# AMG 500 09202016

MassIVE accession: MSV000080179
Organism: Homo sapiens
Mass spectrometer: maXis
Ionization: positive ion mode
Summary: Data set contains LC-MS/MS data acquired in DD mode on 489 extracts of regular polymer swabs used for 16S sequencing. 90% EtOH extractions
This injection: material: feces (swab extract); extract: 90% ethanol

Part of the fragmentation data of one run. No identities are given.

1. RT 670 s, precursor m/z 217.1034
85.944;10
90.949;14
117.003;17
131.989;10
135.941;14
146.955;14
151.937;7
184.934;10
194.985;10
207.875;6
215.092;14
217.104;100

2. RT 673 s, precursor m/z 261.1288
85.065;11
95.059;10
124.086;8
141.869;7
184.992;12
211.031;10
218.862;4
225.876;8
225.906;7
237.942;8
257.979;5
259.112;6
261.128;100

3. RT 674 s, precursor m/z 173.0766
89.938;19
90.902;7
108.912;11
114.016;9
122.018;26
125.965;13
126.971;12
130.965;22
131.025;5
131.046;10
131.932;17
131.974;14
144.926;6
146.969;10
148.979;51
149.939;100
150.014;10
150.965;8
151.935;10
155.974;15
167.946;22
173.078;66

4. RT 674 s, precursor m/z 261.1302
90.946;8
121.103;11
129.975;10
196.905;11
220.979;8
226.886;7
227.882;7
233.003;8
237.950;8
244.897;12
259.110;16
261.131;100

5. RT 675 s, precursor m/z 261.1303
88.075;17
128.944;10
187.975;7
196.962;11
208.883;8
214.923;11
217.965;21
235.059;9
244.106;8
259.106;9
259.145;11
261.128;100

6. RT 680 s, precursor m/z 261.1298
105.030;6
147.113;11
170.938;5
209.977;9
259.240;10
261.132;100

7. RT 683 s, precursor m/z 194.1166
87.043;15
110.059;17
121.964;10
131.971;16
135.044;13
141.112;8
150.935;8
150.949;7
167.953;12
169.958;5
170.971;6
194.118;100

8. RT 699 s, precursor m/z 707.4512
85.098;3
91.052;2
99.119;2
101.058;2
107.086;3
149.125;5
170.112;2
177.109;2
188.125;3
191.130;2
223.143;2
227.200;6
229.110;2
235.150;3
259.135;3
266.287;2
309.188;2
354.691;3
371.355;2
381.249;2
395.267;4
407.210;2
423.996;3
442.123;2
459.278;3
487.294;2
507.272;4
541.271;7
542.284;3
565.545;7
567.562;3
649.309;2
704.487;4
705.413;3
705.495;4
707.455;100

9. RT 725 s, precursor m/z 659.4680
98.057;2
109.106;2
149.129;2
175.133;5
176.117;2
186.127;3
203.182;2
218.132;2
239.042;2
248.161;3
264.263;2
273.163;2
277.203;2
298.087;2
311.979;2
312.302;3
313.299;2
314.263;2
347.167;2
357.275;4
358.285;3
375.191;2
377.227;2
389.366;2
429.298;2
497.767;2
519.473;3
566.739;2
623.540;2
640.570;2
655.037;3
656.532;2
657.414;6
657.462;3
657.542;2
659.472;100

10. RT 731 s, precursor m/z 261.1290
198.182;11
200.124;9
214.982;7
241.232;11
259.239;15
261.130;100

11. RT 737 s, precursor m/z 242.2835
85.100;17
242.282;100

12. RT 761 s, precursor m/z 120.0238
78.928;92
85.008;45
94.867;52
96.937;45
96.993;100
97.005;61
103.951;41
105.017;69
108.959;58

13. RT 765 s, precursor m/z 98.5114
84.944;6
86.007;27
87.003;70
88.007;20
90.950;8
95.011;10
96.009;100
97.008;36

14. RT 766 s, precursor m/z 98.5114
77.986;12
77.998;17
85.118;17
86.007;12
86.911;12
87.004;100
88.003;25
89.001;15
95.011;21
96.009;94
97.008;75

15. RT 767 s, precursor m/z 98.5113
77.972;6
78.000;30
78.999;16
87.003;100
95.012;37
96.009;57
97.007;22

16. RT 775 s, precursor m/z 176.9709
84.957;7
109.095;16
112.911;5
114.969;65
115.970;12
119.047;12
128.953;42
135.940;26
143.995;10
146.959;71
152.972;13
153.946;27
158.963;25
159.973;18
160.986;18
167.021;17
171.944;10
176.968;100

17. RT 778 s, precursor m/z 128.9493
114.040;25
114.971;49
117.977;24
118.967;44
128.951;100
